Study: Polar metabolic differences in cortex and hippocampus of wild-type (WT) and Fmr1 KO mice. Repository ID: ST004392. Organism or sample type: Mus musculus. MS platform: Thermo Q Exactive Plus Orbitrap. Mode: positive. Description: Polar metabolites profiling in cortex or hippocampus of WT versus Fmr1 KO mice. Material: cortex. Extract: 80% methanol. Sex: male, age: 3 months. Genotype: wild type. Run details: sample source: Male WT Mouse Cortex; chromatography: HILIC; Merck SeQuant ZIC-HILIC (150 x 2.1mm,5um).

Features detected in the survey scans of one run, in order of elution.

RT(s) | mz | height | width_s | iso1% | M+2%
41 | 383.330 | 3.3e4 | 23 | - | -
41 | 283.175 | 3.2e4 | 20 | - | -
41 | 223.169 | 2.5e4 | 16 | - | -
41 | 161.111 | 2.4e4 | 22 | - | -
42 | 124.039 | 4.0e4 | 54 | - | -
42 | 399.250 | 3.7e4 | 45 | - | -
42 | 92.058 | 2.6e4 | 12 | - | -
44 | 437.165 | 1.5e5 | 15 | - | -
44 | 158.083 | 8.1e4 | 9 | - | -
44 | 266.284 | 5.1e4 | 44 | - | -
44 | 256.169 | 4.7e4 | 18 | - | -
44 | 277.105 | 3.7e4 | 9 | - | -
44 | 196.080 | 3.0e4 | 32 | - | -
44 | 105.045 | 2.8e4 | 51 | - | -
44 | 97.040 | 2.7e4 | 7 | - | -
44 | 221.117 | 2.3e4 | 10 | - | -
45 | 369.083 | 1.2e5 | 13 | - | -
45 | 411.094 | 1.1e5 | 16 | - | -
45 | 327.073 | 7.9e4 | 16 | - | -
45 | 463.198 | 7.4e4 | 22 | - | -
45 | 118.082 | 6.4e4 | 63 | - | -
45 | 226.216 | 3.4e4 | 38 | - | -
45 | 203.052 | 2.7e4 | 9 | - | -
48 | 168.069 | 6.0e5 | 7 | - | -
48 | 198.079 | 1.3e5 | 12 | - | -
48 | 206.025 | 1.0e5 | 7 | - | -
48 | 425.128 | 8.1e4 | 13 | - | -
48 | 143.064 | 5.8e4 | 42 | - | -
48 | 232.083 | 5.7e4 | 9 | - | -
48 | 250.093 | 5.2e4 | 23 | - | -
48 | 187.107 | 4.5e4 | 15 | - | -
48 | 314.284 | 4.2e4 | 35 | - | -
48 | 154.098 | 3.7e4 | 18 | - | -
48 | 383.117 | 3.6e4 | 13 | - | -
48 | 222.149 | 3.6e4 | 53 | - | -
48 | 155.081 | 3.2e4 | 26 | - | -
48 | 164.093 | 3.1e4 | 13 | - | -
48 | 148.112 | 2.9e4 | 15 | - | -
48 | 550.628 | 2.9e4 | 44 | - | -
48 | 295.226 | 2.2e4 | 9 | - | -
